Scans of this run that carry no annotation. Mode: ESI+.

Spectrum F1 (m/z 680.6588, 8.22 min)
strong (>30%): 663.4470
medium (5-30%): 59.0629 427.0113 439.2011 495.2666 551.3260 607.3903 621.0426
weak (<5%): 603.0251

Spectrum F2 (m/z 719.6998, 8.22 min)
strong (>30%): 602.5892 620.6036 659.4925
medium (5-30%): 184.0775 262.2536 319.1950 321.2122 375.2197 584.5633 661.6182 719.6995
weak (<5%): 185.0789 660.5342 702.5460

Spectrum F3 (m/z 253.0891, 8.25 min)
strong (>30%): 59.0629 116.9680 195.0357
medium (5-30%): 134.9771 253.0882

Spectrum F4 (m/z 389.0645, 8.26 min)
strong (>30%): 195.0360
medium (5-30%): 116.9679 371.0515 389.0664
weak (<5%): 134.9782

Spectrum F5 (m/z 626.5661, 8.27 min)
strong (>30%): 327.2878 339.2880 591.5291
medium (5-30%): 296.2967 609.5359 609.5870 626.5698
weak (<5%): 313.2692 353.2892 353.3101

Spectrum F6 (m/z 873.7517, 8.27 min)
strong (>30%): 815.6942
medium (5-30%): 184.0733 873.7491

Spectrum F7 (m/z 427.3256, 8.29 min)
strong (>30%): 427.3288
medium (5-30%): 162.9465 222.0191 264.2688 418.3228
weak (<5%): 118.9225 136.9334 184.0728 232.9883 240.0304 262.9800 324.3263 383.1614 406.3397

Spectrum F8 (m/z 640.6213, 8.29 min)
strong (>30%): 605.5366 622.6108 640.6188
medium (5-30%): 282.2821 604.5963
weak (<5%): 195.0354 264.2683 300.2906 318.2997 339.2864 340.3548 341.3033 342.3130 371.0518

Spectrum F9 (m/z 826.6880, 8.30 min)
strong (>30%): 184.0735 778.6065 815.6978
medium (5-30%): 654.6136 816.7048
weak (<5%): 779.6158

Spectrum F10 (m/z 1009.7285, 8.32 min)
strong (>30%): 815.6986
medium (5-30%): 184.0737 1009.7308

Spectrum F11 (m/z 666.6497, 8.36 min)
strong (>30%): 666.6406
medium (5-30%): 59.0633 369.3439 631.5599 648.6231
weak (<5%): 262.2529 264.2683 282.2784 337.2712 590.5816 607.5599 618.5976 630.6110 649.5611

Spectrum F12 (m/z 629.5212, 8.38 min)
strong (>30%): 59.0630 355.2831 356.2880 383.3162 384.3166 412.3477 496.4447 524.4770
medium (5-30%): 411.3431 440.3922 468.4149 523.4697 552.5164 594.5443

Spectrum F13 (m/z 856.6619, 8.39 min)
strong (>30%): 184.0729
medium (5-30%): 185.0753 186.0760 761.5012 773.5402 791.5482 797.5666 813.5681 837.6834 838.6909 853.9238 853.9692

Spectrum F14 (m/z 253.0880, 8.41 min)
strong (>30%): 59.0637 116.9688 195.0372
medium (5-30%): 134.9788 253.0891
weak (<5%): 88.9376

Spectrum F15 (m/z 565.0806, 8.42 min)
strong (>30%): 371.0547
medium (5-30%): 195.0357 329.0083 565.0845
weak (<5%): 268.9482 310.9967 353.0416

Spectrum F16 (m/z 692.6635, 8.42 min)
strong (>30%): 692.6603
medium (5-30%): 59.0634
weak (<5%): 262.2531 342.3112 379.2869 586.5765 616.5782 616.5988 616.6246 616.6631 627.3210 690.4499 690.4700

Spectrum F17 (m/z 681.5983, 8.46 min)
strong (>30%): 681.5999
medium (5-30%): 341.3026 608.3892 619.5339 664.4548
weak (<5%): 59.0630 267.2707 397.3293 415.3367 464.3816 496.2621 551.3312 552.3290 663.6378

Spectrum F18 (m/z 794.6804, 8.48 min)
strong (>30%): 195.0368 794.6801
medium (5-30%): 184.0727 196.0403 197.0411 264.2696 614.6169
weak (<5%): 116.9675 494.3999 604.5498 616.6390 734.4662 777.6520 792.0339

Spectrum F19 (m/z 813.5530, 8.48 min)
strong (>30%): 184.0732 217.0181 619.5245 795.6825
medium (5-30%): 264.2667 265.2723 615.6254 633.6399
weak (<5%): 632.6332 651.6490 672.6453

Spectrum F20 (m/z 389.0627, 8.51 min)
strong (>30%): 195.0371
medium (5-30%): 116.9694 371.0546 389.0644
weak (<5%): 134.9799

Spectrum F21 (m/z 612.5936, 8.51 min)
strong (>30%): 264.2701 313.2784 339.2910 577.5197 612.6004
medium (5-30%): 579.5303 594.6151
weak (<5%): 257.2603 265.2514 339.3226 487.0591 577.5669 595.5206 595.5446

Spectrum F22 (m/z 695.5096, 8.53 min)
strong (>30%): 580.5331 635.4885 695.5125
medium (5-30%): 295.1951 323.2261
weak (<5%): 313.2044 341.2357 653.5002

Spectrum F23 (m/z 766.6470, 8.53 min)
strong (>30%): 493.3837 577.5170 766.6495
medium (5-30%): 467.3732
weak (<5%): 184.0740 706.5379

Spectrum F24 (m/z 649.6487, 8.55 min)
strong (>30%): 631.6194
medium (5-30%): 264.2696 265.2727 613.6085
weak (<5%): 252.2697 282.2796 283.2832 601.6086

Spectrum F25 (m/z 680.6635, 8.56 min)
strong (>30%): 680.6627
medium (5-30%): 59.0637 383.3162 407.3165 495.2665 551.3267 575.5010 607.3890 663.4470
weak (<5%): 381.2981 409.3296 439.1987 463.3824 604.6003

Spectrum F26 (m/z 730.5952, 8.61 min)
strong (>30%): 645.5428
medium (5-30%): 668.5274
weak (<5%): 184.0752

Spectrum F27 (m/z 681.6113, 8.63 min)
strong (>30%): 59.0631 681.6066
medium (5-30%): 608.3968 664.4527
weak (<5%): 384.3072 408.3219 496.2694 522.4619 552.3270 576.5155 664.5571

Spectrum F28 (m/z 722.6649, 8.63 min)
strong (>30%): 722.6569
medium (5-30%): 100.1138 662.5124
weak (<5%): 59.0624 83.0872 282.2798 321.2091 322.2089 323.2239 369.3552 378.2336 605.6145 607.5627 661.5016

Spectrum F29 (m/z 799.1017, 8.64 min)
strong (>30%): 217.0182 411.0463 605.0721
medium (5-30%): 587.0585 799.0980
weak (<5%): 59.0633 393.0343

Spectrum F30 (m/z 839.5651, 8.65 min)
strong (>30%): 217.0180 645.5367
medium (5-30%): 780.6157

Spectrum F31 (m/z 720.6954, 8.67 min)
strong (>30%): 720.6949
medium (5-30%): 59.0633 579.5317
weak (<5%): 184.0744 278.2912 605.5570 633.6375 635.5400 635.5663 644.6285 662.6406 702.5435 703.5183 703.6662

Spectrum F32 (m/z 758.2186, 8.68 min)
strong (>30%): 758.2187
medium (5-30%): 184.0735 281.0512 341.0184 355.0694 429.0886 503.1079
weak (<5%): 147.0660 207.0328 221.0840 266.9985 299.0628 326.9661 415.0375

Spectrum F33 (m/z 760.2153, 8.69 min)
strong (>30%): 760.2142
medium (5-30%): 184.0734 281.0525 371.0537 372.0578 505.1048
weak (<5%): 282.0514 283.0476 341.0200 357.0666 417.0327 429.0881 431.0871 566.0841

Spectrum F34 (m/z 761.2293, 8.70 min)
strong (>30%): 184.0728 761.2181
medium (5-30%): 282.0508 283.0522
weak (<5%): 185.0753 281.0558 337.2733 371.0511 418.0298 504.1093 506.1113 567.0872 644.6573 744.5620

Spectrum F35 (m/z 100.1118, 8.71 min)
strong (>30%): 55.0572 83.0874 100.1142
medium (5-30%): 53.0412

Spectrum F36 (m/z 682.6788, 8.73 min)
strong (>30%): 682.6773
medium (5-30%): 59.0627 619.6165 665.4614
weak (<5%): 265.2714 369.3614 497.2593 552.3312 606.6139 609.3873 609.4070 624.6130 637.6294 647.5714

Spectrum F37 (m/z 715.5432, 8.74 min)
strong (>30%): 633.5403 680.5892 715.5463
medium (5-30%): 341.3047 342.3094 396.3184 413.3270 414.3304 698.5969
weak (<5%): 369.3534 370.3586 655.5439 697.5894 698.6301

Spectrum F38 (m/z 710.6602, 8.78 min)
strong (>30%): 710.6507
medium (5-30%): 59.0624 100.1121 309.2115 418.3379 432.3489 454.3584 650.5027 692.5783 692.6581 693.4954
weak (<5%): 217.0257 324.2094 607.0089

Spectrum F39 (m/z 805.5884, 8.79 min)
strong (>30%): 184.0728 195.0380 341.3071 342.3111 359.3202 360.3172 429.2513 430.2529
medium (5-30%): 185.0781 343.3163 428.2474 484.3874 622.4879 805.5998

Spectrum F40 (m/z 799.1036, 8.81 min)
strong (>30%): 217.0175 411.0461 605.0692
medium (5-30%): 587.0563 799.1024
weak (<5%): 393.0375

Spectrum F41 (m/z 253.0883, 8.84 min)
strong (>30%): 59.0633 116.9689 195.0368
medium (5-30%): 134.9789 253.0896
weak (<5%): 88.9380 114.9528

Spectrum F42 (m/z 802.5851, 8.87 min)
strong (>30%): 341.3058 359.3153 427.2498
medium (5-30%): 184.0739 267.2706 483.3879 785.5667
weak (<5%): 599.5040

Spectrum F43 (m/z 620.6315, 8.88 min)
strong (>30%): 620.6295
medium (5-30%): 266.2831 354.3716 602.6216
weak (<5%): 284.2948

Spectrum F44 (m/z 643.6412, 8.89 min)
strong (>30%): 341.3036 342.3074 608.5637
medium (5-30%): 267.2686 268.2719 606.6226 607.5639 609.6043 609.6326 609.9688 610.1808 610.3718 610.5598 626.5760

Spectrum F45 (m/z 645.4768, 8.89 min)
strong (>30%): 610.5726
medium (5-30%): 342.3087 343.3119 344.3148 608.5682 609.5704
weak (<5%): 341.3050 628.5802

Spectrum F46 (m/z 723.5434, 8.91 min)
strong (>30%): 323.2252 663.5214 723.5429
weak (<5%): 341.2369 379.2508 397.2649 706.5001

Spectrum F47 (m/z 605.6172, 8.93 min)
strong (>30%): 217.0190 411.0447 412.0436
medium (5-30%): 109.1018 195.0386 218.0209 264.2923 265.2639 412.0646 454.4554
weak (<5%): 264.2721 271.2005 279.1061 587.5875

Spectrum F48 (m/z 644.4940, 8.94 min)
strong (>30%): 609.5676
medium (5-30%): 341.3049 342.3082 343.3115 607.5656 608.5668 611.1876
weak (<5%): 627.5806

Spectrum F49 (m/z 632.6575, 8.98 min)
strong (>30%): 264.2692
medium (5-30%): 252.2691 282.2795 602.6177 614.6214
weak (<5%): 368.3881

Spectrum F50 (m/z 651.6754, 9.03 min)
strong (>30%): 633.6346
medium (5-30%): 264.2688 265.2718 615.6230
weak (<5%): 282.2777 283.2822

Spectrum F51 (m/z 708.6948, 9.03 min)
strong (>30%): 708.6924
medium (5-30%): 59.0634 435.3453 549.4843 632.6296
weak (<5%): 264.2689 409.3314 411.3473 437.3610 463.3778 521.4540 575.5010 603.5285 650.6415

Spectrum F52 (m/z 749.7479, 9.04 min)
strong (>30%): 632.6292 650.6439
medium (5-30%): 264.2664 614.6222 749.7503
weak (<5%): 59.0640

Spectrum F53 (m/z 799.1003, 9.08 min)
strong (>30%): 217.0179 411.0461 605.0715
medium (5-30%): 587.0594 799.1008
weak (<5%): 393.0357

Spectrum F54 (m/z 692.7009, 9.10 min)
strong (>30%): 692.7002
medium (5-30%): 59.0631 634.6494
weak (<5%): 369.3475 577.5090 577.5380 616.6558 634.6952 657.5693 657.6151 674.6641 675.3982 675.4965 675.5895

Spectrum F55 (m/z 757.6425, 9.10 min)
strong (>30%): 757.6463
medium (5-30%): 184.0736 675.6387
weak (<5%): 59.0631 484.3756 552.5079 613.9028 653.5686 675.5396 675.6714 699.5787 721.4741 739.5813 755.2307

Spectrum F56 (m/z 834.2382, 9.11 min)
strong (>30%): 834.2385
medium (5-30%): 195.0374 355.0689 357.0661
weak (<5%): 184.0731 221.0804 281.0530 356.0645 356.0802 429.0870 431.0941 505.1041 589.4788 774.5007

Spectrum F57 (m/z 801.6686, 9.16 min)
strong (>30%): 801.6692
medium (5-30%): 184.0735
weak (<5%): 59.0632 217.0179 412.0558 741.5134 799.1094

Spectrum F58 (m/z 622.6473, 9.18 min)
strong (>30%): 622.6438
medium (5-30%): 268.2996 354.3738 604.6357
weak (<5%): 254.2887 264.2691 282.3168 286.3083 340.3564 371.0535 527.2208 605.6215

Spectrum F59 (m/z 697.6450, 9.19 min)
strong (>30%): 697.6382
medium (5-30%): 59.0629 341.3157 342.3115 369.3505 424.3603 580.5499 582.5324 582.5494 662.5679 679.6362 679.6832 680.5966
weak (<5%): 662.6478

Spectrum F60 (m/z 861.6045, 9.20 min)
strong (>30%): 195.0367 844.7151 861.5925
medium (5-30%): 561.4504 563.4651 564.4777 573.4777 574.4985 576.5238 587.4611 588.4717 602.5246 801.4161 801.5460

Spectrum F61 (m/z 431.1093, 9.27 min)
strong (>30%): 195.0360 237.0834
medium (5-30%): 116.9686 431.1089
weak (<5%): 134.9792

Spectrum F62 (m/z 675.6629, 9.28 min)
strong (>30%): 360.3503 640.6224
medium (5-30%): 638.5795 641.6912 642.0648 642.2825 642.4785 642.6697 658.6345 675.6565
weak (<5%): 281.2833 641.7203 641.9257 642.8845

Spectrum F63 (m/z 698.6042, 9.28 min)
strong (>30%): 369.3495 698.5981
medium (5-30%): 360.3500 481.4219 640.6238 681.6053
weak (<5%): 341.3063 367.3381 439.3777 453.3890 467.4064 537.4915 647.5736 675.5660

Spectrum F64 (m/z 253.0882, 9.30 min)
strong (>30%): 59.0635 116.9687 195.0372
medium (5-30%): 134.9789 253.0899
weak (<5%): 88.9378 152.9898

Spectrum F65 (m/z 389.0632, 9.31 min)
strong (>30%): 195.0364
medium (5-30%): 116.9685 371.0539 389.0641
weak (<5%): 134.9785

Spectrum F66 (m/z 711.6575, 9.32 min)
strong (>30%): 711.6486
medium (5-30%): 59.0630 438.3643 524.4750
weak (<5%): 343.2248 411.3478 412.3512 437.3677 466.3987 494.4245 495.4429 496.4404 552.5092 578.5157

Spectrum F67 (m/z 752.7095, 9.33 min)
strong (>30%): 752.7028
medium (5-30%): 100.1135 692.5519
weak (<5%): 83.0873 88.0768 323.2142 323.2416 324.2293 351.2598 352.2588 611.5379 734.7285 735.6135

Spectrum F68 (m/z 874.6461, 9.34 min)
strong (>30%): 217.0182 680.6199 874.6500
weak (<5%): 575.4973 601.5183

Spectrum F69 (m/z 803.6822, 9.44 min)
strong (>30%): 803.6784
medium (5-30%): 59.0628
weak (<5%): 184.0766 547.3735 575.5045 597.4874 743.4421 785.7324 785.7844 801.0558 801.1141

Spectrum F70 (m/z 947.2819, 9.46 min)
strong (>30%): 947.2887
medium (5-30%): 341.3064 359.3148 570.3286 571.3308 572.3337
weak (<5%): 59.0628 342.3006 360.3236 361.3269 483.3925 484.3976 555.3130 930.6421

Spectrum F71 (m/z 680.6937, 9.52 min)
strong (>30%): 369.3489 607.3945 663.4511 663.5715
medium (5-30%): 277.2173 295.2271 439.2048 495.2626 551.3255 662.6810 680.6866

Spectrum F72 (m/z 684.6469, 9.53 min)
strong (>30%): 649.6090
medium (5-30%): 341.3027 369.3482 383.3536 684.6401

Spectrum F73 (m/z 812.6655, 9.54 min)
strong (>30%): 812.6643
medium (5-30%): 184.0726 197.0806 467.4065 795.6296
weak (<5%): 237.1120 493.4232 515.4042 539.4005 573.4846 575.4999 589.5129 627.5299 777.6158

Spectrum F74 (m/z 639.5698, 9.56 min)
strong (>30%): 369.3495 383.3341
medium (5-30%): 237.0769 271.2207 339.3251 340.2895 340.3189 383.3724 581.3428 604.5186 622.2917 639.5721
weak (<5%): 195.0435 339.2855

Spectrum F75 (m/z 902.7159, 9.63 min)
strong (>30%): 603.5350 895.7051
medium (5-30%): 184.0704 557.4503 583.4562 605.5411 621.4821 629.5109 645.4908 803.7463 820.6310 820.6691 885.7442 885.8007

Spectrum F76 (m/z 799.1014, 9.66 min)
strong (>30%): 217.0180 411.0467 605.0718
medium (5-30%): 587.0663 799.1021

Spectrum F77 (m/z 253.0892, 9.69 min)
strong (>30%): 59.0631 116.9684 195.0359
medium (5-30%): 134.9776 253.0895
weak (<5%): 88.9372 114.9518 152.9888

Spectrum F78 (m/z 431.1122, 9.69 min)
strong (>30%): 195.0360 237.0829
medium (5-30%): 116.9686 431.1123
weak (<5%): 134.9772

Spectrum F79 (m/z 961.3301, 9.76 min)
strong (>30%): 649.5062 650.4988 650.5304 944.7375 961.3307
medium (5-30%): 59.0624 650.5523 674.5110 821.6275 857.1500 901.6204 926.7675 943.7523 943.7849

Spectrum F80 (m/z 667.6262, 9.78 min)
strong (>30%): 59.0639 195.0361 325.3079 367.3346 369.3604 370.3547
medium (5-30%): 237.0714 300.2883 367.3794 368.3322 411.0367 607.5623 609.3779 649.4736

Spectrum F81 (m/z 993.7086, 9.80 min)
strong (>30%): 195.0367 648.5048
medium (5-30%): 116.9692 647.5010 672.5164 674.5120 976.7429
weak (<5%): 646.4926

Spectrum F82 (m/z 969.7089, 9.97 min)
strong (>30%): 195.0368 623.5023 624.5032 648.5021 650.5183
medium (5-30%): 337.2723 339.2914 340.2921 647.4958 649.5177 671.5042 672.5034 952.7121 952.7533

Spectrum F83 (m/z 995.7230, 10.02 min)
strong (>30%): 195.0361 650.5159
medium (5-30%): 648.5080 649.5159 978.7656
weak (<5%): 116.9690 647.4999 849.6987

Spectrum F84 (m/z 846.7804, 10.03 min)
strong (>30%): 547.4672 548.4747 549.4784 550.4905 551.4933 573.4801 574.4896 575.4946 600.5060 601.5093 829.7173
medium (5-30%): 546.4593 572.4753 599.5012

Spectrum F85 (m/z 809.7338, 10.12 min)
strong (>30%): 809.7278
medium (5-30%): 59.0635
weak (<5%): 184.0746 535.4661 536.4607 551.4902 555.4923 563.4863 564.4905 626.5125 758.5709 774.6035 792.6902 807.1975

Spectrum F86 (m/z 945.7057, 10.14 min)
strong (>30%): 195.0364 599.5012 600.5035 623.5004 624.4994
medium (5-30%): 203.1790 311.2453 313.2745 314.2803 671.4938 672.5083 863.6974 928.7425 928.7873

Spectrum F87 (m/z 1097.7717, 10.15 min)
strong (>30%): 195.0367 1097.7601
medium (5-30%): 902.7286 903.7253
weak (<5%): 116.9696

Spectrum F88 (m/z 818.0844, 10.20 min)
strong (>30%): 518.5318 800.7837
medium (5-30%): 252.2672 519.4374 520.4603 520.5558 521.4681 545.4373 547.4667 547.4990 549.4893 600.6210 601.5134 759.6154

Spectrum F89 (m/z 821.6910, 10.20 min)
strong (>30%): 521.4550 522.4581 523.4703 524.4730 547.4703 548.4730 550.4899 575.5014 576.5042 604.5369
medium (5-30%): 520.4437 549.4861 578.5200 603.5330

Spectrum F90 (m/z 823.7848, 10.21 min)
strong (>30%): 522.4567 523.4634 524.4717 525.4761 526.4799 548.4707 549.4777 550.4823 551.4889 576.5018 577.5070 578.5118
medium (5-30%): 552.4958 606.5397

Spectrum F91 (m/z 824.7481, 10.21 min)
strong (>30%): 824.7512
medium (5-30%): 523.4652 524.4673 525.4750 526.4800 549.4786 550.4813 551.4828 577.5067 578.5112 579.5129
weak (<5%): 522.4603 548.4783 552.4937

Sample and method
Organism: Homo sapiens
Study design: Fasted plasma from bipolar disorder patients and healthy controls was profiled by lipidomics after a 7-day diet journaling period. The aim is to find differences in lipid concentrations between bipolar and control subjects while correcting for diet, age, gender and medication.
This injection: method: positive mode QTOF; material: fasted plasma; clinical group: healthy control
Dataset: Metabolomics Workbench ST000664 - GNPS - Nutritional Psychiatric Illness Studies
Tags: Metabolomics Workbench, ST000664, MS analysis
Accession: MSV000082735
